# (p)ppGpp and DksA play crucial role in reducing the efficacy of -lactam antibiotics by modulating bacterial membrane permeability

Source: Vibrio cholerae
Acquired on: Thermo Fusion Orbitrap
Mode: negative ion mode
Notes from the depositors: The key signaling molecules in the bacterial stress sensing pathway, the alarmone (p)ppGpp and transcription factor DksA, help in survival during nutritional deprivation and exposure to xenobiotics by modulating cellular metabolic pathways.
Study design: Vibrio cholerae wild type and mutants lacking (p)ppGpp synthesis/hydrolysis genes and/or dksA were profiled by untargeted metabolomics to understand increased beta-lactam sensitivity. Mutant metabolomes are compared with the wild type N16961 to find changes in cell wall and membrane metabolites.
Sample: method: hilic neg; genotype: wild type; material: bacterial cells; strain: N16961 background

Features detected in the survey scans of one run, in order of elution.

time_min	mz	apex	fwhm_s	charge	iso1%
1.47	290.8406	1.2e4	9	-	-
1.47	131.0348	1.2e4	14	-	-
1.47	324.9138	1.0e4	7	-	-
1.47	686.9733	9.5e3	16	-	-
1.47	391.0211	9.1e3	25	-	-
1.47	220.9989	8.3e3	7	-	-
1.47	93.0344	8.2e3	23	-	-
1.47	666.0601	8.0e3	16	-	-
1.47	222.9604	6.8e3	7	-	-
1.47	116.0715	6.5e3	14	-	-
1.47	192.9586	6.4e3	18	-	-
1.47	71.0500	6.2e3	9	-	-
1.50	117.9285	5.3e4	16	-	-
1.50	155.0016	4.3e4	28	-	-
1.50	96.9696	3.9e4	16	-	-
1.50	125.0355	3.7e4	14	-	-
1.50	118.9181	3.3e4	23	-	-
1.50	138.0559	2.8e4	11	-	-
1.50	114.9339	2.5e4	16	-	-
1.50	135.9208	2.2e4	9	-	-
1.50	118.9268	1.4e4	18	-	-
1.50	135.9023	1.3e4	11	-	-
1.50	109.0406	1.2e4	32	-	-
1.50	142.0201	1.2e4	27	-	-
1.50	270.9553	1.2e4	11	-	-
1.50	213.8799	1.1e4	11	-	-
1.50	130.9572	8.3e3	28	-	-
1.50	108.0215	6.2e3	16	-	-
1.50	248.1738	5.9e3	9	-	-
1.50	136.8630	5.7e3	14	-	-
1.53	259.8163	5.7e4	7	-	-
1.53	201.8020	3.5e4	11	-	-
1.53	314.7259	3.4e4	9	-	-
1.53	466.5854	2.8e4	9	-	-
1.53	540.5179	2.8e4	7	-	-
1.53	464.5880	2.6e4	7	-	-
1.53	542.5155	2.5e4	9	-	-
1.53	630.4248	2.3e4	9	-	-
1.53	614.4508	2.2e4	5	-	-
1.53	468.5826	2.1e4	9	-	-
1.53	119.9468	2.0e4	9	-	-
1.53	704.3574	2.0e4	9	-	-
1.53	538.5208	1.9e4	11	-	-
1.53	241.0830	1.9e4	11	-	-
1.53	154.8686	1.9e4	7	-	-
1.53	616.4482	1.8e4	7	-	-
1.53	261.8925	1.7e4	11	-	-
1.53	690.3807	1.7e4	7	-	-
1.53	98.9667	1.7e4	14	-	-
1.53	634.4195	1.6e4	7	-	-
1.53	156.8658	1.5e4	7	-	-
1.53	628.4275	1.4e4	12	-	-
1.53	134.9432	1.4e4	23	-	-
1.53	157.8625	1.3e4	11	-	-
1.53	106.0409	1.3e4	35	-	-
1.53	692.3780	1.3e4	9	-	-
1.53	688.3841	1.2e4	9	-	-
1.53	673.9654	1.1e4	20	-	-
1.53	687.9801	9.3e3	18	-	-
1.53	778.2902	9.2e3	9	-	-
1.53	301.1043	9.1e3	9	-	-
1.53	160.9354	8.6e3	12	-	-
1.53	186.1136	7.3e3	12	-	-
1.53	244.9825	6.2e3	27	-	-
1.56	482.5594	5.9e4	9	-	-
1.56	408.6268	5.8e4	7	-	-
1.56	406.6296	5.7e4	7	-	-
1.56	316.7230	5.6e4	9	-	-
1.56	332.0592	5.2e4	14	-	-
1.56	480.5621	5.1e4	9	-	-
1.56	336.6915	4.9e4	9	-	-
1.56	556.4922	4.2e4	9	-	-
1.56	484.5566	4.1e4	7	-	-
1.56	318.7202	3.9e4	9	-	-
1.56	410.6241	3.6e4	7	-	-
1.56	554.4949	3.3e4	7	-	-
1.56	558.4893	3.2e4	11	-	-
1.56	404.6324	2.8e4	9	-	-
1.56	242.7903	2.7e4	9	-	-
1.56	166.9837	2.4e4	23	-	-
1.56	262.7589	2.2e4	9	-	-
1.56	240.7932	2.1e4	7	-	-
1.56	390.6555	2.1e4	9	-	-
1.56	392.6529	2.1e4	7	-	-
1.56	632.4219	2.0e4	7	-	-
1.56	478.5650	1.9e4	7	-	-
1.56	486.5541	1.9e4	9	-	-
1.56	706.3546	1.8e4	11	-	-
1.56	560.4866	1.8e4	11	-	-
1.56	96.9219	1.8e4	14	-	-
1.56	320.7174	1.6e4	7	-	-
1.56	121.0406	1.6e4	14	-	-
1.56	168.8319	1.5e4	11	-	-
1.56	244.7875	1.5e4	9	-	-
1.56	708.3521	1.2e4	9	-	-
1.56	412.6215	1.1e4	7	-	-
1.56	394.6501	1.1e4	7	-	-
1.56	208.0615	9.6e3	14	-	-
1.56	702.3602	8.3e3	9	-	-
1.56	123.9019	7.6e3	20	-	-
1.56	134.8660	7.0e3	21	-	-
1.59	100.9334	4.7e4	16	-	-
1.59	166.8349	3.8e4	11	-	-
1.59	222.9681	3.5e4	12	-	-
1.59	164.8379	2.9e4	12	-	-
1.59	144.9233	2.7e4	16	-	-
1.59	186.8284	2.6e4	11	-	-
1.59	181.0506	2.1e4	14	-	-
1.59	161.8422	1.7e4	14	-	-
1.59	158.8466	1.7e4	12	-	-
1.59	138.8899	1.6e4	16	-	-
1.59	132.9233	1.6e4	7	-	-
1.59	168.8575	1.6e4	9	-	-
1.59	300.1930	1.5e4	14	-	-
1.59	202.9605	1.5e4	18	-	-
1.59	170.9968	1.3e4	11	-	-
1.59	334.0562	1.3e4	18	-	-
1.59	166.8605	1.3e4	12	-	-
1.59	116.9207	1.2e4	12	-	-
1.59	336.1699	1.2e4	16	-	-
1.59	157.0141	1.1e4	21	-	-
1.59	310.0815	1.1e4	14	-	-
1.59	194.0281	1.0e4	9	-	-
1.59	177.0418	9.1e3	11	-	-
1.59	135.9708	8.8e3	25	-	-
1.59	221.9707	8.7e3	9	-	-
1.59	188.0564	8.2e3	18	-	-
1.59	330.2036	8.1e3	16	-	-
1.59	747.5189	6.8e3	12	-	-
1.62	112.8969	4.7e4	52	-	-
1.62	161.0091	4.1e4	30	-	-
1.62	208.9346	2.3e4	14	-	-
1.62	210.9316	1.1e4	12	-	-
1.62	134.8647	1.1e4	41	-	-
1.62	237.8349	8.7e3	7	-	-
1.62	235.8378	8.6e3	7	-	-
1.62	132.8862	7.5e3	9	-	-
1.62	173.0042	7.0e3	23	-	-
1.62	408.9466	6.6e3	11	-	-
1.62	483.9191	6.2e3	9	-	-
1.62	96.0089	5.7e3	21	-	-
1.62	382.8865	5.5e3	16	-	-
1.65	159.9391	1.6e4	25	-	-
1.65	156.9445	9.3e3	9	-	-
1.65	176.8433	8.3e3	21	-	-
1.65	849.9647	6.9e3	7	-	-
1.68	110.8998	5.6e4	52	-	-
1.68	114.8940	9.7e3	21	-	-
1.71	949.2455	1.6e4	39	2	94
1.71	294.1794	6.1e3	20	-	-
1.74	111.0086	2.2e4	25	-	-
1.74	842.2404	1.7e4	37	-	-
1.74	842.3200	1.0e4	14	-	-
1.74	474.4529	8.4e3	7	-	-
1.74	299.0734	8.0e3	14	-	-
1.74	951.7416	6.2e3	7	-	-
1.76	166.0509	4.9e4	16	-	-
1.76	308.2364	2.0e4	18	-	-
1.76	842.9855	1.9e4	39	-	-
1.76	986.3254	1.4e4	20	-	-
1.76	988.9891	1.1e4	9	-	-
1.76	146.9965	9.0e3	11	-	-
1.76	506.6329	8.7e3	39	-	-
1.79	703.6408	1.4e4	21	-	-
1.79	948.7458	1.2e4	37	-	-
1.79	987.6560	1.2e4	37	-	-
1.79	879.6525	9.3e3	20	-	-
1.79	589.3267	8.5e3	12	-	-
1.79	100.0038	6.0e3	16	-	-
1.82	985.6591	1.2e4	11	-	-
1.82	844.7365	1.1e4	25	-	-
1.85	165.0192	4.9e4	11	-	-
1.85	137.0355	3.8e4	28	-	-
1.85	214.9085	1.5e4	43	-	-
1.88	843.2380	1.5e4	37	-	-
1.88	443.9905	1.2e4	27	-	-
1.88	986.9911	1.2e4	39	-	-
1.88	984.9939	9.2e3	21	-	-
1.91	365.2466	2.7e4	28	-	-
1.91	496.9938	2.6e4	28	-	-
1.91	393.2780	2.5e4	27	-	-
1.91	161.9051	1.5e4	43	-	-
1.91	791.3143	1.4e4	12	-	-
1.91	890.0115	1.3e4	30	-	-
1.91	943.3474	1.3e4	27	-	-
1.91	505.3017	1.2e4	39	-	-
1.91	933.2582	1.1e4	25	-	-
1.91	988.3216	9.4e3	37	-	-
1.91	951.2426	9.3e3	36	-	-
1.91	472.4556	9.3e3	16	-	-
1.94	978.6828	4.2e4	25	-	-
1.94	692.6703	4.0e4	25	-	-
1.94	411.9834	3.7e4	27	-	-
1.94	766.0041	3.3e4	28	-	-
1.94	479.9916	2.9e4	23	-	-
1.94	844.9831	2.7e4	39	-	-
1.94	675.6683	2.7e4	25	-	-
1.94	765.3384	2.5e4	27	-	-
1.94	357.9816	2.5e4	21	-	-
1.94	466.9836	2.4e4	27	-	-
1.94	767.3354	2.4e4	30	-	-
1.94	216.9055	2.2e4	43	-	-
1.94	444.6562	2.2e4	25	-	-
1.94	479.3259	2.1e4	23	-	-
1.94	844.3169	2.0e4	39	-	-
1.94	800.6741	2.0e4	21	-	-
1.94	702.3096	1.9e4	39	-	-
1.94	891.0099	1.9e4	27	-	-
1.94	661.3291	1.9e4	30	-	-
1.94	845.6481	1.8e4	39	-	-
1.94	465.9849	1.8e4	23	-	-
1.94	944.2632	1.6e4	34	-	-
1.94	513.9959	1.6e4	23	-	-
1.94	487.4939	1.6e4	21	-	-
1.94	928.3428	1.6e4	23	-	-
1.94	163.9021	1.5e4	43	-	-
1.94	410.6521	1.5e4	21	-	-
1.94	339.9476	1.3e4	28	-	-
1.94	413.9803	1.2e4	21	-	-
1.94	218.9026	1.2e4	41	-	-
1.94	514.9943	1.2e4	20	-	-
1.94	733.3314	1.1e4	23	-	-
1.94	691.3390	1.1e4	23	-	-
1.94	312.1722	9.8e3	32	-	-
1.94	504.6357	9.2e3	25	-	-
1.94	818.3421	8.3e3	20	-	-
1.97	837.6742	2.1e4	30	-	-
1.97	550.6626	1.9e4	20	-	-
1.97	843.6515	1.8e4	39	-	-
1.97	843.7378	1.5e4	37	-	-
1.97	332.4785	1.4e4	23	-	-
1.97	696.9974	1.2e4	21	-	-
1.97	980.3473	1.1e4	20	-	-
1.97	730.5024	1.1e4	16	2	113
1.97	704.3067	8.9e3	18	-	-
1.97	544.4913	8.7e3	18	-	-
1.97	624.6612	8.2e3	9	-	-
2.00	783.6722	3.4e4	27	-	-
2.00	784.3377	3.4e4	25	-	-
2.00	481.3230	3.0e4	27	-	-
2.00	517.3242	2.9e4	21	-	-
2.00	942.0160	2.9e4	25	-	-
2.00	872.6762	2.7e4	23	-	-
2.00	437.4865	2.5e4	25	-	-
2.00	491.4881	2.3e4	21	-	-
2.00	802.6713	2.2e4	23	-	-
2.00	804.0026	2.0e4	27	-	-
2.00	426.9883	1.9e4	28	-	-
2.00	463.6553	1.8e4	28	-	-
2.00	276.4797	1.8e4	23	-	-
2.00	842.7396	1.7e4	28	-	-
2.00	434.4911	1.7e4	20	-	-
2.00	146.9669	1.7e4	25	-	-
2.00	496.3281	1.6e4	23	-	-
2.00	926.3456	1.6e4	30	-	-
2.00	353.9875	1.5e4	23	-	-
2.00	274.4827	1.5e4	21	-	-
2.00	889.5123	1.4e4	25	-	-
2.00	518.6555	1.3e4	20	3	73
2.00	408.6549	1.2e4	14	-	-
2.00	982.3448	1.0e4	18	3	275
2.00	385.4816	1.0e4	16	-	-
2.00	252.9736	9.8e3	16	-	-
2.03	303.9798	5.0e4	25	-	-
2.03	497.6594	4.8e4	21	-	-
2.03	248.9795	4.6e4	25	-	-
2.03	331.4800	3.7e4	21	-	-
2.03	676.9997	3.5e4	30	-	-
2.03	463.9880	3.4e4	25	-	-
2.03	302.9813	3.2e4	25	-	-
2.03	250.9765	3.1e4	27	-	-
2.03	461.9911	3.1e4	27	-	-
2.03	677.6653	2.9e4	28	-	-
2.03	872.0107	2.7e4	27	-	-
2.03	640.3326	2.6e4	18	-	-
2.03	551.3284	2.5e4	25	-	-
2.03	697.9961	2.5e4	21	-	-
2.03	768.0014	2.3e4	25	-	-
2.03	802.0054	2.2e4	27	-	-
2.03	516.6585	2.2e4	27	-	-
2.03	977.3520	2.1e4	28	-	-
2.03	930.7627	2.1e4	27	-	-
2.03	678.9969	2.0e4	27	-	-
2.03	764.6730	1.9e4	27	-	-
2.03	438.4849	1.8e4	23	-	-
2.03	679.6624	1.8e4	28	-	-
2.03	878.2583	1.7e4	32	1	80
2.03	700.9781	1.6e4	36	-	-
2.03	787.0002	1.6e4	21	-	-
2.03	820.3386	1.5e4	25	-	-
2.03	876.0049	1.5e4	27	-	-
2.03	643.6611	1.5e4	27	-	-
2.03	929.2649	1.3e4	12	2	109
2.03	656.6691	1.3e4	14	-	-
2.03	747.6714	1.2e4	28	-	-
2.03	405.9922	1.2e4	20	-	-
2.03	428.9854	1.2e4	25	-	-
2.03	781.0089	1.2e4	16	-	-
2.03	597.4948	1.0e4	16	-	-
2.03	507.2988	8.0e3	16	-	-
2.06	944.5124	5.7e4	23	1	80
2.06	696.6645	5.4e4	27	-	-
2.06	943.5137	5.0e4	25	-	-
2.06	515.9928	4.3e4	23	-	-
2.06	835.5104	3.6e4	25	-	-
2.06	408.9877	3.5e4	25	3	51
2.06	658.6663	3.3e4	25	-	-
2.06	676.3339	3.2e4	30	-	-
2.06	327.4859	3.2e4	21	-	-
2.06	730.0030	3.2e4	27	1	40
2.06	436.4880	2.7e4	21	-	-
2.06	552.6596	2.7e4	23	-	-
2.06	874.6734	2.7e4	25	-	-
2.06	731.3342	2.4e4	23	-	-
2.06	871.3451	2.4e4	18	-	-
2.06	642.3300	2.3e4	27	-	-
2.06	891.5086	2.2e4	23	2	82
2.06	875.3388	2.1e4	30	-	-
2.06	501.6534	2.1e4	27	-	-
2.06	803.3369	2.0e4	27	-	-
2.06	927.0113	2.0e4	28	-	-
2.06	657.3351	1.9e4	28	-	-
2.06	945.7603	1.9e4	20	2	83
2.06	917.5112	1.8e4	21	-	-
2.06	428.3196	1.8e4	21	-	-
2.06	515.3271	1.7e4	30	-	-
2.06	838.3399	1.7e4	30	-	-
2.06	587.3296	1.7e4	25	-	-
2.06	701.6441	1.6e4	39	-	-
2.06	839.6712	1.6e4	25	-	-
2.06	876.7602	1.5e4	28	2	112
2.06	943.2641	1.5e4	27	2	99
2.06	870.6794	1.5e4	27	-	-
2.06	984.0089	1.4e4	30	-	-
2.06	661.9948	1.4e4	28	-	-
2.06	893.0067	1.3e4	18	-	-
2.06	841.7407	1.3e4	36	-	-
2.06	542.4943	1.3e4	12	-	-
2.06	879.7561	1.2e4	12	-	-
2.06	945.3446	1.2e4	30	-	-
2.06	839.7545	1.2e4	21	-	-
2.06	702.9754	1.2e4	39	-	-
2.06	786.0026	1.1e4	18	-	-
2.06	514.6617	1.1e4	11	-	-
2.09	460.9926	5.2e4	27	-	-
2.09	980.6799	4.5e4	32	1	26
2.09	517.9898	3.6e4	30	-	-
2.09	834.6783	3.5e4	28	3	107
2.09	500.3223	3.3e4	28	-	-
2.09	834.0126	2.7e4	23	2	71
2.09	445.9875	2.7e4	23	-	-
2.09	782.3405	2.6e4	27	-	-
2.09	786.3345	2.6e4	25	-	-
2.09	383.4847	2.6e4	25	-	-
2.09	435.4893	2.4e4	25	-	-
2.09	488.4927	2.3e4	21	-	-
2.09	300.9843	2.0e4	25	-	-
2.09	800.0083	2.0e4	21	-	-
2.09	446.6532	2.0e4	25	-	-
2.09	427.6542	1.9e4	25	-	-
2.09	729.3370	1.9e4	23	-	-
2.09	675.0026	1.8e4	32	-	-
2.09	482.6542	1.7e4	28	-	-
2.09	976.6863	1.7e4	21	-	-
2.09	604.9977	1.7e4	27	-	-
2.09	642.9956	1.6e4	28	-	-
2.09	836.3425	1.6e4	27	-	-
2.09	728.6713	1.5e4	28	-	-
2.09	587.9956	1.4e4	23	-	-
2.09	836.2603	1.3e4	27	-	-
2.09	947.2564	1.3e4	23	2	63
2.09	304.9784	1.3e4	23	-	-
2.09	588.6611	1.3e4	25	-	-
2.09	749.0015	1.2e4	27	-	-
2.09	749.6674	1.1e4	28	-	-
2.09	889.0130	1.1e4	20	-	-
2.09	700.3126	1.0e4	30	-	-
2.09	931.0103	8.0e3	11	-	-
2.12	464.9866	5.9e4	28	-	-
2.12	407.9893	5.2e4	28	-	-
2.12	356.9831	4.7e4	25	-	-
2.12	127.9432	4.7e4	27	-	-
2.12	354.9860	4.5e4	25	-	-
2.12	412.2189	4.0e4	12	-	-
2.12	355.9845	3.8e4	25	-	-
2.12	659.3319	3.6e4	27	-	-
2.12	480.6574	3.0e4	25	-	-
2.12	490.4897	2.9e4	25	-	-
2.12	660.6634	2.8e4	27	-	-
2.12	382.4862	2.7e4	23	-	-
2.12	489.4912	2.7e4	27	-	-
2.12	91.9665	2.3e4	28	-	-
2.12	445.3218	2.2e4	27	-	-
2.12	640.9985	2.1e4	32	-	-
2.12	698.6617	2.1e4	27	-	-
2.12	381.4878	2.0e4	21	-	-
2.12	553.9910	1.9e4	27	-	-
2.12	781.6748	1.9e4	25	-	-
2.12	384.4832	1.8e4	21	-	-
2.12	110.9167	1.6e4	25	-	-
